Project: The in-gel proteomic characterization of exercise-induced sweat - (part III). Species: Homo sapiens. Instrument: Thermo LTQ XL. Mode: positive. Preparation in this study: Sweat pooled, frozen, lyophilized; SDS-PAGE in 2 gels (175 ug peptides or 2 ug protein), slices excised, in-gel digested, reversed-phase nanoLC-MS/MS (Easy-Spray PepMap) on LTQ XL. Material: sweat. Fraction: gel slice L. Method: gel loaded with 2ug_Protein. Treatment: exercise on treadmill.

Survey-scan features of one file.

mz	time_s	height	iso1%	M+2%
426.013	1608	2.3e4	-	-
367.197	1608	2.1e4	-	-
841.391	1616	6.4e4	-	-
899.383	1616	5.2e4	-	-
1153.184	1616	2.2e4	-	-
1159.507	1623	2.9e4	-	-
1159.174	1623	2.8e4	-	-
625.327	1623	1.3e4	-	-
387.052	1631	4.0e4	-	-
1001.537	1631	2.9e4	-	-
384.002	1631	1.8e4	-	-
370.004	1631	1.3e4	-	-
865.628	1639	3.7e4	66	-
1156.843	1639	3.1e4	177	-
660.349	1639	3.1e4	-	-
650.847	1639	2.6e4	-	-
1159.842	1639	2.0e4	-	-
422.258	1639	1.9e4	-	-
841.888	1639	1.8e4	-	-
666.129	1639	1.5e4	-	-
398.032	1639	1.5e4	-	-
411.029	1639	1.2e4	-	-
798.621	1647	2.2e4	-	-
430.087	1647	1.9e4	-	-
431.083	1647	1.6e4	-	-
448.743	1654	4.5e4	-	-
537.038	1654	1.9e4	-	-
431.016	1654	1.6e4	-	-
389.990	1654	1.5e4	-	-
409.034	1662	5.4e4	-	-
356.068	1662	2.5e4	-	-
972.434	1662	2.1e4	-	-
797.870	1662	1.8e4	-	-
411.010	1662	1.6e4	-	-
714.665	1662	1.3e4	153	-
497.751	1670	6.5e4	-	-
902.388	1670	5.7e4	-	-
732.362	1670	3.9e4	-	-
901.886	1670	3.1e4	-	-
420.014	1670	2.2e4	-	-
